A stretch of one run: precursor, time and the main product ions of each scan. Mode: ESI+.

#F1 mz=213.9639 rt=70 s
```text
88.875 : 6
91.051 : 5
97.994 : 18
98.995 : 5
107.000 : 25
107.994 : 5
108.993 : 5
116.006 : 28
126.007 : 4
129.994 : 7
134.978 : 4
135.057 : 4
136.077 : 6
137.001 : 100
137.035 : 4
138.000 : 9
139.002 : 8
146.007 : 65
147.005 : 9
154.109 : 5
157.015 : 4
176.009 : 24
177.009 : 10
179.105 : 5
183.017 : 5
187.108 : 4
194.949 : 4
194.997 : 4
```

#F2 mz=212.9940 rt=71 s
```text
90.989 : 4
97.995 : 34
98.993 : 7
107.000 : 36
107.997 : 3
116.005 : 18
124.168 : 3
135.052 : 6
137.002 : 100
137.077 : 3
137.999 : 10
138.996 : 3
146.007 : 78
147.005 : 10
151.940 : 3
165.058 : 3
176.007 : 34
177.011 : 3
182.073 : 3
212.994 : 4
```

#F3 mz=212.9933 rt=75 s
```text
89.989 : 6
90.985 : 9
96.919 : 6
97.995 : 29
101.982 : 6
107.001 : 22
107.998 : 6
116.005 : 20
116.058 : 6
119.914 : 7
128.010 : 6
134.978 : 6
135.052 : 5
136.076 : 7
137.002 : 100
144.089 : 5
144.988 : 7
146.007 : 65
151.002 : 6
153.092 : 6
166.997 : 6
175.971 : 8
176.009 : 21
177.005 : 5
182.990 : 6
197.045 : 6
204.973 : 7
```

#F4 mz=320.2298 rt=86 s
```text
45.038 : 5
62.020 : 6
109.105 : 6
122.956 : 5
125.933 : 5
131.962 : 6
134.955 : 4
134.979 : 4
137.004 : 6
147.946 : 5
162.974 : 100
163.973 : 8
164.968 : 12
166.965 : 9
178.017 : 4
180.985 : 28
181.979 : 5
192.968 : 5
200.008 : 4
217.131 : 5
219.112 : 4
240.987 : 74
241.983 : 9
243.014 : 4
244.864 : 4
246.936 : 4
251.980 : 6
259.042 : 5
```

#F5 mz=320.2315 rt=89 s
```text
106.996 : 5
119.930 : 7
134.060 : 6
135.953 : 4
140.969 : 6
147.955 : 6
149.967 : 5
154.005 : 7
162.946 : 5
162.974 : 100
163.977 : 10
164.968 : 13
180.984 : 32
181.990 : 11
182.009 : 5
182.982 : 4
192.098 : 5
209.980 : 8
212.964 : 6
223.036 : 5
240.036 : 5
240.989 : 52
241.995 : 12
243.994 : 6
258.999 : 9
262.990 : 5
288.904 : 5
290.035 : 6
```

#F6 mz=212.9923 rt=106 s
```text
66.913 : 5
85.898 : 5
91.053 : 6
97.995 : 23
99.080 : 6
106.999 : 17
116.004 : 15
125.989 : 13
133.977 : 7
135.052 : 10
136.075 : 8
137.003 : 56
137.056 : 11
137.996 : 7
143.180 : 9
146.007 : 100
149.129 : 7
155.019 : 7
164.968 : 6
166.971 : 5
168.982 : 5
170.967 : 6
171.118 : 6
176.009 : 22
177.007 : 7
188.961 : 7
211.147 : 7
211.202 : 6
```

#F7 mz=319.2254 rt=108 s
```text
115.977 : 5
127.081 : 4
137.000 : 4
162.945 : 5
162.974 : 100
163.977 : 4
164.922 : 4
167.035 : 5
172.059 : 4
180.985 : 24
181.993 : 3
182.850 : 4
182.904 : 4
188.979 : 5
198.996 : 4
211.917 : 5
212.073 : 4
238.955 : 5
239.004 : 4
239.127 : 4
240.989 : 90
241.989 : 8
242.985 : 13
243.983 : 4
257.051 : 4
261.009 : 4
298.158 : 3
319.222 : 6
```

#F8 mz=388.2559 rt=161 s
```text
133.085 : 14
134.090 : 11
136.976 : 17
137.982 : 6
140.964 : 5
149.027 : 6
153.127 : 6
174.903 : 5
177.112 : 17
178.117 : 7
193.081 : 10
202.895 : 7
203.982 : 6
214.996 : 6
265.163 : 5
266.913 : 6
279.012 : 6
291.688 : 6
308.975 : 16
309.126 : 7
310.138 : 6
319.136 : 7
322.118 : 6
327.197 : 10
367.087 : 7
371.227 : 100
372.230 : 11
388.255 : 10
```

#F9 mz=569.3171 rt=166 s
```text
183.063 : 6
202.110 : 9
232.125 : 6
254.082 : 7
258.101 : 6
271.110 : 6
279.091 : 6
285.111 : 7
287.141 : 6
304.013 : 6
308.160 : 6
314.212 : 6
315.130 : 6
321.168 : 6
323.004 : 6
337.202 : 6
339.156 : 6
349.194 : 6
379.175 : 7
386.249 : 6
428.803 : 6
431.874 : 7
471.210 : 6
495.141 : 6
503.304 : 6
524.162 : 7
566.281 : 6
569.313 : 100
```

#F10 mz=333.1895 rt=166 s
```text
139.108 : 12
147.078 : 9
163.118 : 8
187.064 : 9
190.160 : 9
191.122 : 10
193.086 : 10
197.114 : 9
197.978 : 10
204.004 : 10
239.099 : 9
243.147 : 11
252.992 : 9
253.106 : 17
254.110 : 9
254.936 : 11
256.967 : 13
257.981 : 16
261.054 : 10
276.011 : 9
289.059 : 10
291.134 : 10
303.136 : 8
307.012 : 9
318.157 : 16
331.163 : 19
331.225 : 11
333.188 : 100
```

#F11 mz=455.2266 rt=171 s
```text
107.088 : 9
109.099 : 9
133.105 : 9
136.067 : 9
144.069 : 9
145.072 : 10
152.084 : 9
152.111 : 10
161.073 : 14
161.101 : 10
167.001 : 10
176.090 : 11
182.084 : 16
193.061 : 10
197.112 : 10
221.084 : 9
222.088 : 9
228.189 : 9
263.168 : 9
301.095 : 10
357.213 : 10
373.224 : 11
373.455 : 10
374.667 : 9
436.245 : 10
452.243 : 9
453.234 : 35
455.225 : 100
```

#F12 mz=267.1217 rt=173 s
```text
111.083 : 7
123.078 : 10
129.040 : 15
141.068 : 8
149.094 : 11
158.050 : 7
161.098 : 8
164.991 : 7
187.080 : 7
189.088 : 8
193.117 : 10
207.132 : 7
208.090 : 7
210.066 : 12
223.071 : 7
223.098 : 12
231.052 : 7
233.126 : 10
235.131 : 9
237.148 : 8
238.069 : 7
244.020 : 7
244.117 : 7
247.140 : 7
249.151 : 12
265.105 : 10
265.144 : 21
267.120 : 100
```

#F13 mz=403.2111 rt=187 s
```text
121.061 : 13
125.057 : 11
133.006 : 12
144.079 : 11
149.119 : 14
161.058 : 11
173.091 : 15
175.156 : 11
178.102 : 13
179.041 : 12
209.133 : 16
212.114 : 12
218.126 : 11
223.154 : 11
225.127 : 22
259.142 : 12
281.131 : 11
288.218 : 11
289.139 : 16
314.132 : 11
314.658 : 12
321.786 : 11
371.115 : 12
372.130 : 13
401.144 : 12
401.183 : 18
401.213 : 18
403.208 : 100
```

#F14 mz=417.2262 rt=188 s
```text
97.064 : 11
105.069 : 15
113.057 : 12
119.085 : 12
148.093 : 12
149.136 : 12
154.076 : 11
157.110 : 11
161.099 : 13
167.104 : 11
172.096 : 11
176.081 : 11
194.044 : 12
195.118 : 11
199.114 : 12
202.065 : 14
202.127 : 12
207.102 : 11
208.155 : 12
213.068 : 11
216.059 : 11
249.155 : 12
250.135 : 12
275.080 : 12
317.222 : 14
415.169 : 15
415.209 : 100
417.222 : 87
```

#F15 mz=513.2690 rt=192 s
```text
106.077 : 11
111.081 : 12
135.082 : 18
137.093 : 11
143.085 : 11
147.146 : 11
149.103 : 14
165.053 : 14
181.121 : 11
198.026 : 11
214.156 : 12
249.114 : 13
251.071 : 12
301.154 : 20
303.171 : 13
307.131 : 11
318.070 : 11
343.086 : 11
366.176 : 12
387.173 : 11
403.673 : 13
404.173 : 11
412.668 : 11
434.178 : 11
498.232 : 11
510.258 : 11
511.234 : 14
513.262 : 100
```

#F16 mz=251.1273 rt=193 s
```text
82.929 : 11
108.995 : 9
111.083 : 12
112.994 : 9
135.122 : 9
145.103 : 10
157.117 : 11
161.088 : 9
165.035 : 9
165.071 : 9
188.062 : 9
193.114 : 10
194.056 : 9
194.117 : 10
197.070 : 9
208.113 : 9
209.087 : 11
210.070 : 10
213.093 : 9
217.988 : 11
222.148 : 9
228.123 : 9
233.129 : 9
234.128 : 10
235.028 : 10
243.101 : 10
246.102 : 13
251.126 : 100
```

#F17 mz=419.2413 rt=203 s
```text
91.106 : 6
139.076 : 6
156.094 : 7
157.073 : 6
179.109 : 6
193.089 : 7
209.118 : 16
210.128 : 6
221.155 : 6
240.984 : 6
256.133 : 7
297.173 : 6
301.177 : 7
320.150 : 6
325.151 : 6
327.153 : 8
343.087 : 8
354.163 : 8
356.196 : 8
360.743 : 6
376.677 : 6
383.268 : 6
384.175 : 6
400.023 : 6
416.210 : 11
416.252 : 8
417.223 : 97
419.242 : 100
```

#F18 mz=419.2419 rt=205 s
```text
134.101 : 7
135.122 : 7
143.037 : 8
149.098 : 7
157.100 : 8
165.084 : 7
181.106 : 10
183.141 : 7
192.028 : 7
209.118 : 14
209.182 : 7
215.086 : 7
227.153 : 7
229.116 : 7
247.938 : 8
265.062 : 7
268.121 : 7
269.949 : 7
299.059 : 7
339.098 : 8
343.234 : 7
356.192 : 7
359.201 : 9
380.674 : 7
381.203 : 8
416.208 : 8
417.225 : 44
419.241 : 100
```

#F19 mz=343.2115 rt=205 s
```text
91.057 : 8
105.068 : 8
119.088 : 7
133.105 : 6
143.086 : 6
145.065 : 6
145.996 : 7
153.021 : 7
159.082 : 7
173.100 : 9
185.099 : 7
197.130 : 8
199.145 : 7
219.071 : 7
224.080 : 8
224.161 : 9
240.241 : 13
260.078 : 7
279.175 : 8
280.160 : 8
290.198 : 8
292.148 : 7
292.260 : 8
313.224 : 7
317.105 : 7
336.191 : 10
341.212 : 11
343.208 : 100
```

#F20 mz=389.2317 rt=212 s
```text
107.084 : 6
173.087 : 6
197.103 : 6
201.088 : 6
209.090 : 6
215.031 : 6
219.105 : 7
224.143 : 7
240.159 : 6
255.130 : 6
259.154 : 6
263.107 : 7
308.974 : 9
313.120 : 6
317.233 : 6
327.934 : 6
328.208 : 7
341.211 : 9
347.182 : 6
348.147 : 6
358.177 : 6
369.179 : 7
371.101 : 7
374.232 : 6
387.124 : 7
387.215 : 10
387.266 : 11
389.231 : 100
```

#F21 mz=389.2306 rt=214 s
```text
95.048 : 6
109.100 : 5
132.054 : 3
153.093 : 3
185.102 : 4
191.024 : 3
196.135 : 3
211.086 : 3
214.989 : 5
221.153 : 4
253.122 : 3
253.195 : 4
257.156 : 3
279.134 : 3
288.181 : 4
308.978 : 3
309.942 : 3
320.100 : 3
338.081 : 3
347.175 : 3
348.103 : 3
351.179 : 3
360.044 : 4
375.180 : 3
386.368 : 3
386.458 : 3
387.217 : 9
389.229 : 100
```

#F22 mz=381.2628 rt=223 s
```text
97.063 : 15
105.073 : 12
107.092 : 11
109.101 : 21
121.103 : 12
155.083 : 20
163.159 : 12
179.090 : 13
179.188 : 12
197.136 : 13
220.082 : 11
237.119 : 11
245.079 : 14
255.178 : 12
263.129 : 11
274.836 : 13
277.180 : 18
293.213 : 11
306.277 : 12
315.198 : 12
315.233 : 19
326.057 : 13
329.215 : 11
331.102 : 14
362.235 : 13
379.188 : 32
379.239 : 26
381.260 : 100
```

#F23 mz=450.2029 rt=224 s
```text
145.096 : 7
179.086 : 6
205.123 : 6
206.005 : 6
223.095 : 6
228.177 : 6
257.197 : 6
258.121 : 6
259.212 : 7
265.156 : 6
292.935 : 6
302.143 : 7
309.147 : 6
317.105 : 7
335.228 : 7
358.708 : 6
368.338 : 6
376.173 : 6
392.147 : 7
392.470 : 6
403.247 : 7
409.179 : 11
428.161 : 6
437.157 : 6
442.264 : 6
447.235 : 9
447.326 : 9
450.198 : 100
```

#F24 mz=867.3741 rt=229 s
```text
109.099 : 4
161.131 : 3
163.075 : 4
181.124 : 3
250.019 : 3
251.172 : 3
255.897 : 3
267.173 : 3
349.165 : 4
357.176 : 3
363.052 : 5
365.198 : 3
391.209 : 4
395.891 : 3
437.192 : 6
438.192 : 13
452.662 : 4
453.168 : 100
454.169 : 31
455.167 : 18
456.816 : 3
466.256 : 4
558.189 : 3
710.798 : 3
717.435 : 3
747.367 : 4
```

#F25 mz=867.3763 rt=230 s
```text
437.192 : 17
438.197 : 6
451.262 : 3
453.168 : 100
454.168 : 28
455.167 : 13
456.164 : 5
```

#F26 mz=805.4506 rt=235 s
```text
153.055 : 8
159.082 : 7
211.135 : 6
222.032 : 6
229.116 : 6
242.010 : 6
249.139 : 6
278.185 : 5
280.927 : 5
299.131 : 7
340.683 : 7
359.232 : 5
391.162 : 6
391.249 : 10
392.255 : 5
392.314 : 6
407.257 : 5
428.249 : 7
435.232 : 7
437.193 : 100
438.196 : 35
439.202 : 14
440.199 : 8
477.265 : 5
493.195 : 5
518.799 : 5
675.373 : 6
803.444 : 6
```

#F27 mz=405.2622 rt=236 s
```text
142.089 : 9
151.112 : 12
178.086 : 9
179.140 : 10
183.082 : 9
187.113 : 17
189.092 : 10
209.113 : 9
214.943 : 12
275.117 : 9
309.097 : 9
327.172 : 12
329.208 : 9
337.151 : 9
339.021 : 9
342.161 : 9
347.164 : 9
348.162 : 9
361.140 : 10
366.149 : 9
368.157 : 10
369.168 : 9
380.235 : 9
398.096 : 9
402.228 : 14
402.241 : 9
403.241 : 41
405.260 : 100
```

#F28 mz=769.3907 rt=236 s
```text
186.110 : 7
202.062 : 6
229.077 : 8
235.101 : 6
245.152 : 8
249.092 : 8
259.148 : 7
260.142 : 6
275.126 : 7
311.197 : 6
333.231 : 7
349.199 : 6
352.188 : 6
355.183 : 19
358.211 : 7
374.201 : 6
398.962 : 6
424.890 : 7
437.193 : 100
438.194 : 22
438.310 : 7
439.191 : 7
445.219 : 6
470.209 : 7
507.197 : 8
569.326 : 7
587.306 : 8
767.318 : 7
```

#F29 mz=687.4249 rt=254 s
```text
110.110 : 7
179.953 : 7
185.091 : 8
187.080 : 8
192.117 : 7
199.100 : 8
267.124 : 11
268.189 : 10
273.141 : 9
285.145 : 8
290.059 : 10
291.106 : 7
301.106 : 8
332.697 : 10
382.216 : 15
386.809 : 8
428.235 : 8
437.192 : 100
438.197 : 17
441.134 : 9
454.547 : 8
465.298 : 8
473.771 : 8
516.661 : 10
655.287 : 9
655.384 : 8
685.370 : 15
687.423 : 15
```

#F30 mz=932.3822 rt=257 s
```text
149.100 : 8
229.110 : 8
252.072 : 10
262.081 : 8
278.097 : 31
279.099 : 9
281.174 : 9
285.102 : 8
286.109 : 10
299.214 : 10
373.197 : 8
392.173 : 18
405.945 : 8
445.194 : 8
513.215 : 20
514.214 : 12
548.779 : 9
609.234 : 9
708.328 : 8
786.767 : 8
788.052 : 9
791.195 : 8
806.731 : 8
904.373 : 13
905.450 : 8
930.343 : 16
930.818 : 8
932.379 : 100
```

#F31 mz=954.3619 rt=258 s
```text
145.099 : 8
165.086 : 12
176.074 : 9
226.955 : 7
231.099 : 6
274.092 : 8
317.173 : 7
384.235 : 7
414.155 : 13
415.155 : 12
416.157 : 6
416.206 : 7
440.162 : 7
483.232 : 7
485.685 : 7
504.914 : 6
535.197 : 6
612.874 : 6
661.334 : 7
739.191 : 7
744.270 : 6
754.266 : 7
821.300 : 8
823.206 : 6
854.084 : 6
857.332 : 8
868.486 : 7
954.360 : 100
```

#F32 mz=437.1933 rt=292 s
```text
110.978 : 12
117.089 : 9
137.090 : 10
141.021 : 12
146.114 : 8
155.113 : 9
202.079 : 9
215.142 : 9
231.036 : 11
275.051 : 11
283.920 : 9
289.206 : 9
295.087 : 8
305.188 : 13
331.979 : 9
333.144 : 13
337.089 : 9
351.135 : 12
357.202 : 17
360.161 : 11
366.195 : 12
384.867 : 10
398.160 : 9
419.187 : 9
430.830 : 9
434.303 : 16
435.221 : 28
437.193 : 100
```

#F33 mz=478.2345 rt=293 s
```text
123.082 : 1
130.089 : 1
139.137 : 1
157.934 : 1
166.003 : 1
198.046 : 1
204.047 : 1
249.246 : 1
259.180 : 1
265.115 : 1
326.167 : 1
334.999 : 1
349.277 : 1
350.337 : 1
351.997 : 1
362.957 : 1
391.012 : 1
398.910 : 1
414.186 : 1
417.225 : 1
420.010 : 1
421.222 : 1
435.003 : 1
439.256 : 1
443.256 : 1
458.292 : 1
472.188 : 1
478.234 : 100
```

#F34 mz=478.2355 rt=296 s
```text
478.235 : 100
```

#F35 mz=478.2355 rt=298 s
```text
478.236 : 100
```

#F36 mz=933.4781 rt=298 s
```text
478.232 : 100
478.325 : 3
479.233 : 30
480.230 : 34
481.232 : 7
481.292 : 3
```

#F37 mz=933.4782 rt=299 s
```text
478.233 : 100
479.236 : 21
480.232 : 30
481.233 : 6
```

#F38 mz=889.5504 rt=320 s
```text
183.063 : 8
196.121 : 6
247.994 : 8
323.201 : 6
325.226 : 6
339.234 : 7
344.174 : 7
377.160 : 7
382.201 : 7
429.113 : 6
462.247 : 8
468.296 : 7
472.188 : 6
489.182 : 6
538.857 : 6
554.074 : 6
621.239 : 6
637.072 : 7
640.225 : 7
653.247 : 7
702.962 : 7
731.350 : 6
753.178 : 7
778.200 : 8
816.318 : 7
840.754 : 6
872.938 : 7
889.547 : 100
```

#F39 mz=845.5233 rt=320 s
```text
152.972 : 6
184.115 : 6
191.158 : 6
227.120 : 6
275.127 : 9
336.184 : 7
343.215 : 6
354.005 : 6
363.155 : 8
435.228 : 7
443.127 : 6
463.279 : 7
485.277 : 7
503.257 : 6
519.298 : 7
659.457 : 6
666.071 : 6
709.276 : 6
738.948 : 7
771.359 : 6
776.458 : 6
779.539 : 7
780.300 : 6
784.408 : 6
806.601 : 6
841.556 : 7
842.417 : 9
845.522 : 100
```

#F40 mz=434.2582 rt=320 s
```text
105.071 : 8
123.082 : 9
153.068 : 7
177.112 : 7
182.058 : 7
207.106 : 7
213.127 : 7
216.929 : 8
234.137 : 8
237.113 : 8
277.227 : 8
288.925 : 7
295.155 : 7
297.677 : 8
305.211 : 7
307.180 : 7
323.223 : 7
339.136 : 8
355.189 : 7
358.177 : 7
378.220 : 9
385.386 : 8
386.802 : 7
399.257 : 6
407.731 : 7
423.263 : 8
431.278 : 8
434.256 : 100
```

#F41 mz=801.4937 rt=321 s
```text
135.041 : 7
151.075 : 9
180.073 : 11
186.127 : 9
218.091 : 9
260.145 : 8
263.146 : 9
283.096 : 8
333.235 : 7
403.211 : 8
409.191 : 9
415.147 : 7
431.239 : 7
463.206 : 7
465.372 : 7
476.244 : 7
481.331 : 10
487.304 : 8
499.229 : 7
512.432 : 7
557.179 : 7
557.315 : 7
574.285 : 8
649.275 : 8
711.727 : 8
723.311 : 8
732.050 : 8
801.497 : 100
```

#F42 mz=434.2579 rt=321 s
```text
121.068 : 7
135.082 : 9
155.096 : 7
156.049 : 7
163.108 : 7
183.085 : 9
199.124 : 8
222.133 : 8
258.015 : 8
277.223 : 8
279.098 : 7
295.675 : 8
300.175 : 7
304.188 : 8
326.663 : 7
332.926 : 8
333.118 : 7
340.411 : 8
357.138 : 7
366.686 : 7
377.024 : 7
387.103 : 8
397.199 : 7
431.244 : 24
431.756 : 7
432.249 : 9
432.753 : 9
434.258 : 100
```

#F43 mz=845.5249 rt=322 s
```text
149.103 : 4
163.108 : 3
205.089 : 3
225.142 : 4
235.097 : 3
245.156 : 3
265.167 : 3
310.187 : 3
325.190 : 3
338.270 : 4
439.264 : 4
471.245 : 4
480.230 : 3
485.667 : 4
516.933 : 4
548.219 : 3
571.084 : 4
583.334 : 3
653.348 : 3
690.784 : 5
691.365 : 4
712.061 : 3
717.008 : 3
758.123 : 3
762.436 : 3
780.755 : 4
843.024 : 3
845.520 : 100
```

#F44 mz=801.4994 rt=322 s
```text
59.993 : 4
173.095 : 3
176.026 : 3
202.099 : 3
209.156 : 4
212.122 : 3
271.140 : 3
278.225 : 3
356.249 : 4
385.261 : 3
391.197 : 3
396.284 : 4
449.192 : 3
454.730 : 3
455.172 : 3
487.238 : 3
560.387 : 3
561.263 : 4
568.524 : 3
577.819 : 3
651.183 : 3
656.210 : 3
682.940 : 3
716.422 : 3
719.179 : 3
743.395 : 3
797.560 : 5
801.496 : 100
```

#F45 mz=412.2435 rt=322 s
```text
128.100 : 7
133.084 : 8
149.090 : 8
177.113 : 7
181.063 : 9
185.053 : 8
217.172 : 9
277.163 : 9
277.193 : 8
281.100 : 7
282.272 : 7
319.121 : 7
333.184 : 7
336.180 : 8
336.954 : 9
349.708 : 7
354.106 : 7
355.178 : 6
365.689 : 7
388.161 : 7
389.157 : 9
390.037 : 7
393.184 : 6
394.657 : 7
409.230 : 19
409.734 : 8
410.259 : 10
412.243 : 100
```

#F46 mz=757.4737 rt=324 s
```text
149.095 : 1
171.061 : 1
180.121 : 1
205.118 : 1
215.141 : 1
238.156 : 1
263.119 : 1
300.165 : 1
337.206 : 1
343.193 : 1
406.229 : 1
478.296 : 1
479.385 : 1
524.280 : 1
585.614 : 1
588.299 : 1
592.070 : 1
615.374 : 1
624.277 : 1
630.918 : 1
722.652 : 1
737.491 : 1
741.291 : 1
753.514 : 1
754.330 : 1
754.519 : 2
754.582 : 1
757.471 : 100
```

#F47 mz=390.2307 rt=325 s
```text
149.026 : 7
166.077 : 5
167.032 : 7
194.097 : 6
199.128 : 6
202.934 : 7
209.127 : 6
235.131 : 6
245.094 : 6
277.127 : 7
283.260 : 6
287.232 : 7
290.140 : 7
291.858 : 6
309.196 : 6
313.175 : 6
315.155 : 6
317.176 : 6
323.044 : 6
327.048 : 6
341.208 : 5
354.188 : 7
358.164 : 6
387.223 : 19
387.730 : 8
387.773 : 6
388.277 : 10
390.228 : 100
```

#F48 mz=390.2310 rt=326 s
```text
145.015 : 10
149.021 : 6
161.088 : 5
179.036 : 6
207.058 : 7
228.129 : 5
235.168 : 6
237.113 : 5
257.111 : 8
261.090 : 6
273.222 : 6
283.213 : 6
309.196 : 6
312.181 : 6
315.177 : 6
328.237 : 6
330.176 : 5
333.071 : 6
333.119 : 6
357.270 : 5
360.040 : 6
376.202 : 5
381.035 : 7
387.224 : 14
387.726 : 10
388.213 : 7
388.277 : 9
390.229 : 100
```

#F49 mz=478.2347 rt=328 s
```text
133.089 : 7
161.132 : 7
162.938 : 7
164.011 : 6
165.058 : 9
177.111 : 10
220.106 : 11
231.181 : 11
245.235 : 10
259.126 : 6
277.068 : 6
288.905 : 6
291.155 : 10
319.908 : 7
333.163 : 7
349.166 : 8
365.103 : 6
369.214 : 7
378.212 : 8
402.856 : 6
415.129 : 8
425.235 : 7
435.112 : 6
438.169 : 6
443.706 : 8
446.224 : 6
476.252 : 8
478.236 : 100
```

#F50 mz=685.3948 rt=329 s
```text
171.084 : 7
179.068 : 9
203.147 : 7
209.009 : 7
233.068 : 8
253.132 : 8
270.142 : 8
355.219 : 8
370.864 : 7
378.225 : 8
414.214 : 8
431.264 : 8
467.168 : 7
467.262 : 7
531.280 : 10
533.231 : 7
555.086 : 8
568.771 : 8
571.299 : 9
590.416 : 8
627.424 : 11
641.348 : 7
642.367 : 8
671.439 : 7
677.812 : 11
681.394 : 8
683.601 : 7
685.393 : 100
```

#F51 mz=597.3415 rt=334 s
```text
183.117 : 9
205.027 : 7
205.848 : 9
226.146 : 8
243.940 : 8
246.139 : 10
246.742 : 8
249.126 : 8
257.079 : 12
263.052 : 8
281.190 : 8
283.153 : 10
305.132 : 8
312.146 : 10
389.299 : 9
398.160 : 9
413.720 : 9
416.282 : 11
465.037 : 9
471.198 : 8
488.799 : 12
493.858 : 8
511.725 : 10
523.310 : 8
553.315 : 15
559.554 : 8
560.288 : 8
597.343 : 100
```

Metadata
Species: Cyanobacteria
Acquired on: maXis
Preparation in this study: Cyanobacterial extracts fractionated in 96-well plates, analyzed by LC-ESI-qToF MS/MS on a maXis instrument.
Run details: method: LC-ESI-qToF MS/MS, maXis
Title: Cyanobacteria
